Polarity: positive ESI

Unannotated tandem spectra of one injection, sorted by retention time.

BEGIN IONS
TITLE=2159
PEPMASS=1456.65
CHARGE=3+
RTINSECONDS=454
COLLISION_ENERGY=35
1369.93 15
1372.27 14
1375.19 22
1376.04 16
1381.12 33
1381.79 16
1398.62 15
1400.94 12
1403.82 25
1404.46 17
1407.01 31
1407.91 18
1409.40 25
1410.15 20
1412.81 55
1413.59 59
1418.59 65
1419.27 100
END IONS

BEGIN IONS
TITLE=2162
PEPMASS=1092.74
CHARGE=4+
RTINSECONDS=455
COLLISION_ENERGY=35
1031.84 8
1036.25 8
1053.14 17
1055.84 15
1057.31 19
1057.92 9
1059.91 11
1060.54 15
1064.43 21
1065.26 7
1364.64 8
1375.77 12
1381.04 34
1381.86 28
1413.03 22
1413.94 13
1418.99 100
1419.93 31
END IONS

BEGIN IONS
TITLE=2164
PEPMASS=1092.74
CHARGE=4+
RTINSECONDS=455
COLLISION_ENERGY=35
1036.19 8
1051.88 8
1053.04 11
1053.78 10
1055.81 17
1057.65 23
1060.41 30
1064.56 28
1364.41 10
1374.95 8
1375.86 19
1381.05 34
1382.02 30
1413.00 16
1413.91 17
1418.98 100
1419.82 43
1420.44 12
END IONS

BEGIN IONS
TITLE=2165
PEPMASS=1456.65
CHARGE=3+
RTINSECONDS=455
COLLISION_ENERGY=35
1343.61 11
1369.34 13
1371.94 14
1375.20 23
1380.88 22
1381.60 29
1398.25 17
1400.96 13
1403.62 26
1404.46 17
1406.99 28
1407.87 18
1409.39 24
1410.20 16
1412.96 75
1413.77 26
1418.76 100
1419.50 51
END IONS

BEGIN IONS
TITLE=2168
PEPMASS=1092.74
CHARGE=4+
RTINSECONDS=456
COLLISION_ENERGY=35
1032.01 14
1048.98 11
1053.32 21
1055.50 15
1056.22 17
1057.60 28
1060.15 36
1064.61 27
1364.45 15
1370.25 11
1375.64 28
1381.07 46
1381.89 38
1413.14 31
1414.01 16
1418.76 100
1419.50 61
1420.19 22
END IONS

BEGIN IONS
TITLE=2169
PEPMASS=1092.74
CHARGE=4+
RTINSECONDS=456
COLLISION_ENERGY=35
1032.19 10
1036.55 11
1053.13 13
1056.06 18
1057.45 16
1060.34 37
1064.56 28
1065.27 9
1370.31 8
1375.23 10
1375.97 17
1381.22 40
1382.09 18
1413.05 14
1413.79 15
1414.45 8
1419.04 100
1419.98 42
END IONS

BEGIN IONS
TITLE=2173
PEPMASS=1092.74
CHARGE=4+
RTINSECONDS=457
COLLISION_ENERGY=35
1031.94 9
1048.99 9
1053.11 12
1056.12 15
1057.25 13
1058.02 17
1060.19 32
1064.52 24
1369.62 10
1375.38 20
1376.24 13
1380.87 25
1381.49 25
1382.15 9
1413.04 22
1413.73 10
1418.97 100
1419.80 34
END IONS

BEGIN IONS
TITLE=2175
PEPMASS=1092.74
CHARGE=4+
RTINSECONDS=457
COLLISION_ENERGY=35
1036.48 10
1053.14 13
1056.04 19
1057.87 18
1059.99 16
1060.67 31
1064.68 36
1364.22 10
1369.77 11
1375.49 14
1376.19 13
1381.28 45
1382.24 21
1413.07 19
1413.99 16
1419.03 100
1419.82 47
1420.46 14
END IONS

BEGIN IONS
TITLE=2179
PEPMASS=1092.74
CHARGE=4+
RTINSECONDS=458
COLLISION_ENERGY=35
1051.53 14
1052.80 13
1053.45 20
1055.96 24
1057.81 30
1060.22 42
1064.43 22
1065.06 17
1370.21 21
1375.44 28
1376.30 13
1381.03 50
1381.99 44
1412.60 13
1413.36 35
1418.77 100
1419.52 76
1420.29 23
END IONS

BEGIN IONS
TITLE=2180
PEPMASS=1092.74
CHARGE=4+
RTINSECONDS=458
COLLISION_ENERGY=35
1032.09 9
1036.13 7
1053.58 16
1056.07 14
1057.07 11
1057.90 25
1060.45 31
1064.32 17
1064.94 16
1364.65 8
1375.59 19
1376.61 7
1381.35 41
1382.21 13
1413.06 18
1413.97 15
1419.06 100
1419.95 40
END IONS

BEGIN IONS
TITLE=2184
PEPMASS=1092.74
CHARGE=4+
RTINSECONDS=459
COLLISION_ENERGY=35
1027.71 9
1048.83 10
1053.03 18
1053.73 8
1056.18 13
1057.51 22
1060.34 23
1064.33 18
1065.14 13
1364.61 9
1375.58 18
1381.02 33
1381.89 20
1409.93 8
1413.07 19
1413.88 14
1418.92 100
1419.80 23
END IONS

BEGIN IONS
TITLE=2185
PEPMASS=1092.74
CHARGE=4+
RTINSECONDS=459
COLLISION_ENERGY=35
1031.85 23
1048.95 19
1053.32 19
1055.82 26
1057.76 55
1060.22 59
1064.71 63
1370.27 15
1375.57 34
1380.90 30
1381.68 64
1382.55 19
1413.07 32
1413.96 30
1418.26 19
1418.87 100
1419.50 86
1420.22 46
END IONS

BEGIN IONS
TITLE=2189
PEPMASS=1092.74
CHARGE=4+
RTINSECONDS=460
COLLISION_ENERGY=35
1031.71 10
1035.92 9
1048.94 9
1053.18 21
1055.76 21
1056.62 13
1057.62 26
1060.16 36
1064.41 21
1065.31 9
1375.33 20
1376.14 14
1381.03 41
1381.92 32
1413.09 23
1413.95 23
1418.76 100
1419.59 82
END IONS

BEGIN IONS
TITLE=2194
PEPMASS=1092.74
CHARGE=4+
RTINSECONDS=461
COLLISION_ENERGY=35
1048.99 14
1051.43 14
1053.45 16
1055.90 21
1057.63 30
1059.93 22
1060.70 20
1064.58 38
1364.06 13
1370.01 14
1375.36 23
1376.28 19
1381.24 57
1382.20 21
1413.14 36
1414.07 14
1418.84 100
1419.67 77
END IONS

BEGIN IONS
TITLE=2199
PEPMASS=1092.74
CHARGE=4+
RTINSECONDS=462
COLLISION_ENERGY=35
1048.77 13
1053.15 24
1055.59 15
1056.34 9
1057.39 16
1058.06 8
1060.22 33
1064.49 23
1065.26 11
1369.69 9
1375.08 10
1375.99 17
1381.08 33
1382.03 29
1412.76 10
1413.65 13
1418.95 100
1419.91 39
END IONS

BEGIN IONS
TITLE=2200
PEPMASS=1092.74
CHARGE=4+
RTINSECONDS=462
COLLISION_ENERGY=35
1027.46 13
1031.80 12
1048.84 12
1053.14 21
1055.92 23
1057.69 32
1060.04 30
1060.69 16
1064.41 27
1343.41 11
1364.58 17
1370.17 13
1375.34 35
1376.18 17
1381.37 64
1413.33 38
1418.78 100
1419.57 77
END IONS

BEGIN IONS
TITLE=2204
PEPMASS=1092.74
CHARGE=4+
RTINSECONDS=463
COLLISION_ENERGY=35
1031.84 11
1048.90 11
1053.01 12
1053.74 9
1055.86 15
1057.44 16
1058.09 9
1060.25 28
1064.62 33
1375.53 22
1376.40 10
1381.09 31
1381.85 23
1409.94 10
1413.06 19
1413.93 15
1418.92 100
1419.80 33
END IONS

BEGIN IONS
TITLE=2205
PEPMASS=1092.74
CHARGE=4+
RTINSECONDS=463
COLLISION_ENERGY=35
1048.99 9
1053.04 12
1055.57 9
1057.56 28
1060.01 18
1060.71 9
1064.58 25
1337.60 8
1364.46 13
1369.28 8
1375.31 23
1376.23 10
1381.04 30
1381.82 21
1413.00 23
1413.87 11
1418.93 100
1419.74 25
END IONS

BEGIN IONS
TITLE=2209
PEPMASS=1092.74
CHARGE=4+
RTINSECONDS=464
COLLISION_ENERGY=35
1036.13 9
1048.94 10
1053.40 13
1055.74 18
1057.37 21
1059.98 27
1060.93 9
1064.24 14
1065.06 16
1338.18 9
1369.64 9
1375.62 19
1381.00 37
1381.86 24
1412.85 15
1413.45 13
1418.94 100
1419.79 29
END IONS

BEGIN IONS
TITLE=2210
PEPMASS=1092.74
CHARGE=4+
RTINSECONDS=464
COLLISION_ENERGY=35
1048.90 9
1053.21 17
1055.85 18
1057.19 17
1058.05 13
1060.46 31
1064.58 27
1065.49 6
1364.68 8
1369.98 10
1375.32 21
1376.30 11
1381.08 30
1381.92 25
1413.04 17
1414.09 15
1418.97 100
1419.87 46
END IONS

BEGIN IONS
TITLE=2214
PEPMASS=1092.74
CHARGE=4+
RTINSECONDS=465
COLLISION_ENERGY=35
1048.94 13
1052.86 12
1055.79 21
1057.44 20
1059.98 30
1061.00 10
1064.41 28
1065.17 11
1364.34 13
1375.33 24
1376.22 17
1381.04 38
1381.84 34
1412.78 14
1413.45 17
1418.37 14
1419.02 100
1419.89 45
END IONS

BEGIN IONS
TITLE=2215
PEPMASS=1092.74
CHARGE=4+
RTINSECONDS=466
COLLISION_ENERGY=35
1032.26 9
1051.54 9
1053.50 8
1055.90 21
1057.24 18
1057.92 13
1059.93 14
1060.56 19
1064.50 23
1065.29 11
1375.42 14
1376.17 8
1381.25 42
1382.22 16
1413.03 22
1414.01 17
1418.97 100
1419.89 43
END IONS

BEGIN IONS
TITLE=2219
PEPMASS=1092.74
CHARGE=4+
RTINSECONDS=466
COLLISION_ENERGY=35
1048.95 12
1052.96 15
1053.77 16
1055.85 24
1057.36 26
1058.07 16
1059.99 42
1060.79 26
1064.72 37
1369.72 15
1375.31 31
1376.28 22
1381.29 65
1382.23 27
1413.04 32
1414.15 22
1418.80 96
1419.70 100
END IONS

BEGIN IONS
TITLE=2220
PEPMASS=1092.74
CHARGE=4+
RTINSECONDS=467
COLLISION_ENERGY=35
1036.24 17
1053.23 28
1055.92 28
1057.42 29
1059.91 25
1060.66 15
1064.23 14
1065.13 17
1338.08 14
1343.92 13
1375.07 20
1375.73 24
1381.30 66
1382.08 15
1412.97 39
1413.96 19
1418.79 100
1419.54 83
END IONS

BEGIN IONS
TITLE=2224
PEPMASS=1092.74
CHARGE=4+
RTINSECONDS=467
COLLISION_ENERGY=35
1027.95 7
1032.17 8
1053.23 16
1055.80 18
1056.57 7
1057.65 25
1060.19 20
1060.93 10
1064.62 23
1364.81 7
1369.87 9
1375.40 18
1376.26 14
1381.28 44
1382.25 16
1413.36 23
1418.99 100
1419.87 23
END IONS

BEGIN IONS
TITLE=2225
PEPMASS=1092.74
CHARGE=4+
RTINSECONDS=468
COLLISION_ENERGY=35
1036.42 9
1053.31 13
1055.80 15
1056.49 10
1057.64 25
1060.08 27
1060.97 16
1064.32 18
1064.99 13
1375.35 14
1376.20 13
1381.29 47
1382.25 16
1413.11 18
1413.95 18
1419.01 100
1419.68 26
1420.33 28
END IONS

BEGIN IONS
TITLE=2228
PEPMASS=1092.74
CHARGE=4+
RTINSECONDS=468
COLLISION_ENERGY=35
1049.54 10
1051.89 8
1053.13 20
1055.74 16
1057.51 26
1059.79 10
1060.43 19
1064.58 26
1370.27 13
1375.28 16
1376.15 12
1381.06 30
1381.93 26
1409.88 8
1413.10 18
1413.95 13
1418.99 100
1419.86 40
END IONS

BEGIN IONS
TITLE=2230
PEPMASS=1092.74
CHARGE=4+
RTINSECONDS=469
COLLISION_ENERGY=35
1027.60 9
1053.28 18
1055.70 17
1056.61 10
1057.55 16
1058.25 9
1060.01 22
1060.62 17
1064.45 20
1065.18 9
1375.44 14
1376.21 11
1381.29 42
1382.22 20
1413.08 25
1414.00 15
1418.96 100
1419.89 46
END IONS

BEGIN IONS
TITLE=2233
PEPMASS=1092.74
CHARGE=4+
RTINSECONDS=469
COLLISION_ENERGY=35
1048.92 15
1051.32 12
1053.39 18
1056.09 22
1057.40 28
1060.05 34
1060.86 15
1064.36 33
1065.15 14
1369.51 13
1375.33 25
1376.20 20
1381.05 42
1381.90 45
1407.63 12
1413.62 34
1418.76 100
1419.68 89
END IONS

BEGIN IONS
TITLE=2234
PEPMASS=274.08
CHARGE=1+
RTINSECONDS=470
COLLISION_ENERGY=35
119.08 2
121.07 2
147.05 96
148.04 11
151.05 1
152.98 100
153.97 8
179.02 5
189.07 6
231.10 6
255.17 1
END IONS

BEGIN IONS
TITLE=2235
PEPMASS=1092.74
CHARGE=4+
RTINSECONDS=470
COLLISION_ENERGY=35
1031.90 9
1036.66 9
1049.29 8
1053.30 14
1055.55 9
1056.26 15
1057.48 19
1060.16 32
1060.96 10
1064.68 33
1370.29 9
1375.43 18
1376.29 12
1381.07 34
1381.93 25
1413.42 19
1418.98 100
1419.89 50
END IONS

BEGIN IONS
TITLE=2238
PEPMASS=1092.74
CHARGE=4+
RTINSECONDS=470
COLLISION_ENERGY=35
1027.58 12
1031.56 11
1032.40 13
1053.08 27
1055.86 25
1057.99 15
1060.16 52
1064.20 19
1064.84 23
1364.56 14
1375.55 31
1380.98 49
1381.85 26
1413.06 25
1413.99 20
1418.78 100
1419.57 86
1420.44 12
END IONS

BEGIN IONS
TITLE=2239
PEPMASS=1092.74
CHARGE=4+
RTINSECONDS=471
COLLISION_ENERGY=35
1049.09 8
1052.93 11
1053.58 12
1055.35 8
1056.13 12
1057.51 28
1060.38 27
1064.56 22
1343.50 9
1370.09 11
1375.34 25
1376.13 10
1381.06 35
1381.88 19
1413.08 26
1413.99 9
1418.93 100
1419.78 27
END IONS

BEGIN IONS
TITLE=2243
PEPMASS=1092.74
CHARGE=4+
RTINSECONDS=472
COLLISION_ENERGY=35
1036.23 9
1049.04 11
1053.07 19
1055.59 12
1057.32 12
1058.03 10
1060.10 25
1064.43 18
1364.68 12
1369.54 11
1375.37 17
1376.13 15
1381.03 28
1381.84 28
1413.06 25
1413.91 17
1418.95 100
1419.89 42
END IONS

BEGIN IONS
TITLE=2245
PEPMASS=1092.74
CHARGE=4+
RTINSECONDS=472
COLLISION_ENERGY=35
1031.90 9
1049.05 11
1053.03 10
1053.73 10
1055.69 16
1057.35 17
1058.15 15
1059.96 19
1060.57 18
1064.61 35
1375.25 13
1376.19 13
1381.28 39
1382.18 22
1412.73 8
1413.64 19
1418.97 100
1419.97 49
END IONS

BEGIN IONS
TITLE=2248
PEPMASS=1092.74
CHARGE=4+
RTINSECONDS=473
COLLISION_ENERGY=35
1053.09 17
1055.65 16
1056.44 10
1057.38 10
1058.03 10
1059.91 16
1060.81 16
1064.66 32
1369.95 8
1375.38 15
1376.15 9
1380.63 8
1381.40 33
1382.27 16
1413.04 17
1413.93 13
1418.93 100
1419.94 39
END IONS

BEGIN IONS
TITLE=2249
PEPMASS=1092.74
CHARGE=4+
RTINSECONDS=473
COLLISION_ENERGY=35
1031.75 18
1053.23 28
1055.46 13
1056.15 17
1057.16 14
1057.77 27
1060.11 37
1064.62 43
1337.97 15
1370.03 16
1375.45 41
1381.10 61
1381.91 35
1409.52 14
1413.00 38
1413.95 21
1418.75 100
1419.46 95
END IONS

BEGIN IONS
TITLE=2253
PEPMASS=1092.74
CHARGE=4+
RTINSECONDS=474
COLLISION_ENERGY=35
1031.98 9
1048.97 9
1053.03 11
1055.78 17
1057.44 13
1060.07 28
1064.32 13
1065.09 10
1364.61 9
1369.77 9
1374.98 11
1375.87 14
1381.01 32
1381.85 27
1412.98 25
1413.93 13
1418.93 100
1419.84 28
END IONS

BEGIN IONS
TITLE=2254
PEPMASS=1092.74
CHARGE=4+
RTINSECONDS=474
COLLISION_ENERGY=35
1032.31 8
1036.34 12
1048.98 8
1053.12 16
1055.88 18
1057.77 22
1060.49 27
1064.60 33
1369.71 11
1375.10 11
1375.76 14
1381.04 32
1381.75 22
1382.56 11
1413.03 15
1413.97 17
1418.94 100
1419.90 42
END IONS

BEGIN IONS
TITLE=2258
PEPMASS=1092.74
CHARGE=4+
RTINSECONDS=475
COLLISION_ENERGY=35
1035.91 10
1048.99 14
1051.22 11
1053.25 33
1055.80 27
1057.80 40
1060.08 25
1060.84 11
1064.52 30
1364.15 11
1369.61 10
1375.34 24
1376.26 19
1381.20 54
1382.13 24
1413.31 43
1418.79 100
1419.58 81
END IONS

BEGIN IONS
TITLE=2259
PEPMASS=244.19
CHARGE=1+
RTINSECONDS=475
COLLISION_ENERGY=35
226.09 100
END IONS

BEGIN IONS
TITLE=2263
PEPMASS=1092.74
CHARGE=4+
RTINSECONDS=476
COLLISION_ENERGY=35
1024.96 11
1052.83 12
1053.57 16
1055.77 20
1056.76 12
1057.79 28
1060.29 48
1064.88 40
1338.32 12
1369.98 14
1375.21 20
1376.02 21
1381.09 44
1381.93 34
1413.03 27
1413.84 18
1418.80 99
1419.74 100
END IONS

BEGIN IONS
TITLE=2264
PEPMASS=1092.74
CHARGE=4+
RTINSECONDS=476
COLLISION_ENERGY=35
1032.31 8
1052.88 14
1055.46 10
1056.14 15
1057.36 18
1058.11 9
1060.23 34
1064.48 28
1369.92 8
1375.27 16
1376.36 8
1381.12 31
1381.80 20
1382.52 8
1413.11 20
1413.99 11
1418.97 100
1419.87 42
END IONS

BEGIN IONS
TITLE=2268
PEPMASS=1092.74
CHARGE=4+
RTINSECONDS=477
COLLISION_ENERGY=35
1036.18 8
1053.12 17
1055.72 25
1057.23 16
1058.01 12
1060.17 31
1064.89 23
1364.61 10
1369.47 8
1370.30 9
1375.25 12
1375.89 14
1381.34 44
1382.27 11
1413.03 17
1413.84 12
1418.94 100
1419.86 34
END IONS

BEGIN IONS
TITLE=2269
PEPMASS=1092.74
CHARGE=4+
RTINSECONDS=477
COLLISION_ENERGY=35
1036.34 9
1049.13 10
1052.91 11
1053.55 11
1055.71 21
1056.79 10
1057.69 19
1060.24 30
1064.48 21
1370.00 9
1376.02 15
1381.08 34
1381.93 33
1412.99 15
1413.99 16
1418.94 100
1419.81 33
1420.51 13
END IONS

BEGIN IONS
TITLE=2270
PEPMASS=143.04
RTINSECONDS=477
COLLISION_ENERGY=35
97.15 3
98.13 3
102.05 100
114.16 1
115.11 2
120.04 7
121.57 3
124.14 3
125.08 15
END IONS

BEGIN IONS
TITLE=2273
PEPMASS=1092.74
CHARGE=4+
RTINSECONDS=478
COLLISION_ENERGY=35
1036.27 10
1049.11 10
1053.12 11
1055.59 13
1056.33 9
1057.37 15
1058.06 10
1060.09 28
1064.36 18
1065.09 11
1375.51 14
1376.13 11
1381.03 28
1381.80 28
1413.02 20
1413.93 15
1418.97 100
1419.81 33
END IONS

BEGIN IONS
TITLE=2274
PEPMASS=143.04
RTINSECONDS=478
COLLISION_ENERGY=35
85.11 1
97.10 3
98.01 4
102.04 100
114.05 1
115.02 2
120.01 7
121.53 2
124.13 2
125.06 15
126.08 3
END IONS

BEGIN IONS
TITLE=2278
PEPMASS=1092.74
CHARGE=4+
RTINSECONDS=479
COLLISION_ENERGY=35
1053.63 12
1055.62 13
1056.34 8
1057.63 19
1060.06 24
1060.96 8
1064.35 16
1065.18 8
1343.51 10
1369.36 8
1375.33 21
1376.11 13
1381.27 47
1382.13 12
1413.03 18
1413.83 12
1418.97 100
1419.77 30
END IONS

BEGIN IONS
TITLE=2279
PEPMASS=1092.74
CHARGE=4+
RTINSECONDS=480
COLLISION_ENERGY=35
1032.37 10
1036.24 9
1049.42 12
1053.73 15
1055.79 16
1057.83 34
1060.47 35
1064.62 28
1065.43 9
1369.98 11
1375.40 19
1376.30 16
1381.36 47
1382.33 17
1413.12 21
1414.05 15
1418.77 66
1419.68 100
END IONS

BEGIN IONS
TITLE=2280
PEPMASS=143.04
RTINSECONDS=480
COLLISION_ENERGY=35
97.09 3
98.10 4
102.05 100
114.00 2
115.06 2
120.00 7
121.56 2
124.11 2
125.04 14
126.01 2
END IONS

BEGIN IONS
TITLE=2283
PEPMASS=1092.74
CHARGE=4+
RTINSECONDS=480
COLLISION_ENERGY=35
1032.01 9
1053.38 20
1056.10 16
1057.43 16
1058.15 11
1059.95 16
1060.77 15
1064.69 29
1364.51 7
1370.31 10
1375.40 22
1376.21 14
1381.21 27
1381.92 27
1413.05 21
1413.90 15
1418.97 100
1419.84 39
END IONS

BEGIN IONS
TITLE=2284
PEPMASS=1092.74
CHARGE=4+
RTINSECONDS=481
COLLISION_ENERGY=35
1048.79 9
1053.03 10
1053.83 12
1055.75 17
1056.55 10
1057.58 25
1060.12 31
1064.52 26
1369.62 9
1375.34 16
1376.18 14
1381.01 30
1381.76 23
1382.51 10
1413.01 19
1413.95 16
1418.96 100
1419.97 50
END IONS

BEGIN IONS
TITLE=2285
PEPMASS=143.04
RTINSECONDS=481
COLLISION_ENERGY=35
97.14 3
98.03 3
102.07 100
114.08 2
115.11 2
120.01 7
121.59 2
124.08 2
125.06 15
END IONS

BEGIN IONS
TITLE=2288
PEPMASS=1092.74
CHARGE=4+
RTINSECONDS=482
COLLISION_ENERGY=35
1032.10 13
1053.23 24
1055.78 22
1057.66 26
1059.99 30
1060.77 15
1064.55 25
1369.65 15
1370.57 11
1375.02 13
1375.78 21
1380.99 44
1381.87 36
1412.87 21
1413.49 21
1414.11 10
1418.75 100
1419.60 74
END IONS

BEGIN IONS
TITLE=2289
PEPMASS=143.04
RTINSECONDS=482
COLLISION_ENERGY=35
97.13 2
98.04 3
101.97 100
114.08 2
115.10 1
119.98 7
121.57 2
124.13 3
125.07 15
END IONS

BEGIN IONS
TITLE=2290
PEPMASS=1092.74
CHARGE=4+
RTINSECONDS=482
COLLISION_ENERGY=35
1032.21 8
1049.06 8
1053.13 14
1055.74 13
1057.34 16
1058.05 13
1060.29 34
1064.60 32
1364.90 9
1375.33 14
1376.32 14
1381.06 35
1381.84 25
1382.68 8
1413.00 16
1413.91 11
1418.97 100
1419.90 47
END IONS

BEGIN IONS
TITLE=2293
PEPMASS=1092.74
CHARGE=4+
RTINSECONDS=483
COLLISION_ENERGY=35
1031.97 9
1053.01 15
1053.77 11
1055.34 10
1056.09 9
1057.44 22
1059.98 18
1060.79 11
1064.34 17
1065.05 11
1375.34 16
1376.08 13
1381.01 31
1381.86 28
1413.03 20
1413.86 17
1418.92 100
1419.82 31
END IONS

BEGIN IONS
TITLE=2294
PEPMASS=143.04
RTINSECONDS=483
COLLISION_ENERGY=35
97.14 3
98.03 3
102.02 100
114.01 2
115.13 2
120.00 7
121.54 2
124.31 4
125.04 13
END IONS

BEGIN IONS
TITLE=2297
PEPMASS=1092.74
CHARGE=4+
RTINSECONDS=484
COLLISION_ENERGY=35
1029.02 11
1036.06 10
1049.03 12
1053.38 12
1055.78 36
1057.41 42
1060.03 40
1064.36 37
1065.03 16
1364.63 13
1375.32 26
1376.27 18
1381.26 68
1382.16 18
1412.88 15
1413.67 34
1418.76 100
1419.64 93
END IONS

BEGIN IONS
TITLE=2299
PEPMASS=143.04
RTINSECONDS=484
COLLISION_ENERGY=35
97.16 3
98.03 3
101.98 100
114.05 2
115.08 2
120.02 7
121.55 2
124.08 2
125.00 15
END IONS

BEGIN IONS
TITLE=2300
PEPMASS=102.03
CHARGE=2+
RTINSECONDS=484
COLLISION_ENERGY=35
59.01 2
59.99 5
61.02 2
81.51 100
83.01 1
85.00 2
90.49 8
101.98 1
END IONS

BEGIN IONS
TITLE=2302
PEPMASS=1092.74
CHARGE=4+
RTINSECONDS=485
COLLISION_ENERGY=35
1031.70 16
1053.22 28
1055.86 26
1057.29 20
1057.99 15
1059.83 27
1060.51 30
1064.71 41
1364.98 13
1370.29 14
1375.04 18
1375.99 32
1381.07 51
1381.93 39
1413.05 28
1413.91 29
1418.79 100
1419.62 93
END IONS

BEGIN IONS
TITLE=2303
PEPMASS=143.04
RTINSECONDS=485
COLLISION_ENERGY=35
97.12 3
98.03 4
102.08 100
112.39 1
114.15 2
115.06 2
120.02 8
121.62 2
124.11 2
125.07 16
126.10 1
END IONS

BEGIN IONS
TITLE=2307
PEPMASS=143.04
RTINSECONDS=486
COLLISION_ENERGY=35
97.10 2
98.01 3
101.98 100
114.09 1
115.05 1
119.99 7
121.59 2
124.07 2
124.99 15
126.08 1
END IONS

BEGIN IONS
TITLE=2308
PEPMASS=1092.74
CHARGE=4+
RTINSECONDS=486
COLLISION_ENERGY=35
1049.20 8
1053.26 23
1055.54 16
1056.34 9
1057.60 20
1060.12 31
1064.44 24
1358.71 8
1369.73 11
1375.29 22
1376.30 9
1380.99 32
1381.86 34
1407.29 9
1413.01 25
1413.92 17
1418.87 100
1419.76 39
END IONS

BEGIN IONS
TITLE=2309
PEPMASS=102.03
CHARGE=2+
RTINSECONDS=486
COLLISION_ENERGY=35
59.00 2
60.01 5
60.99 2
81.52 100
82.94 1
85.03 2
90.49 8
END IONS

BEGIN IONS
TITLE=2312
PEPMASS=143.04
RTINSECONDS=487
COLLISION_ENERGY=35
97.11 2
98.00 3
101.96 100
115.07 1
120.00 7
121.57 3
124.10 2
125.03 14
126.01 2
END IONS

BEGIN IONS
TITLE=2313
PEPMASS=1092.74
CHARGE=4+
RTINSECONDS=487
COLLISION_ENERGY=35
1032.11 12
1053.12 15
1053.94 9
1056.03 23
1057.37 13
1057.99 12
1060.52 34
1064.75 22
1364.29 10
1369.78 10
1375.40 23
1376.36 14
1381.13 31
1382.01 33
1413.09 21
1414.02 17
1419.02 100
1419.86 47
END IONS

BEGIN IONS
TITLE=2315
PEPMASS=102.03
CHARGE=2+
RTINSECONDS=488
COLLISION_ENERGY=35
58.99 1
59.96 5
60.96 2
81.49 100
84.97 1
90.55 7
END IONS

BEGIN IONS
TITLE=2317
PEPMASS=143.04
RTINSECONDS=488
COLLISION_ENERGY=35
85.06 1
97.10 3
97.99 3
102.03 100
114.15 2
115.06 2
120.02 6
121.61 2
124.06 2
125.03 14
126.00 2
END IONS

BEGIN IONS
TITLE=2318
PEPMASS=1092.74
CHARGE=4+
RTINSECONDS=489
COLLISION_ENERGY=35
1032.07 11
1053.36 20
1055.92 21
1057.69 25
1059.73 10
1060.46 29
1064.57 28
1343.56 10
1364.59 11
1369.65 10
1375.35 18
1376.21 13
1381.07 42
1381.98 25
1412.88 13
1413.70 26
1418.93 100
1419.80 40
END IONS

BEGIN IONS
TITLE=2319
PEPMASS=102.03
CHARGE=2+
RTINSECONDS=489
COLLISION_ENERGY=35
58.97 2
59.97 5
61.00 2
81.56 100
83.08 2
84.07 1
85.08 3
86.13 2
87.17 1
89.48 1
90.50 11
102.07 1
END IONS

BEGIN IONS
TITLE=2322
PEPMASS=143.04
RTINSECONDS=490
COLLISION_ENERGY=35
97.16 2
98.03 3
101.95 100
114.06 1
115.06 2
119.97 7
121.57 2
124.08 2
125.06 14
126.00 1
END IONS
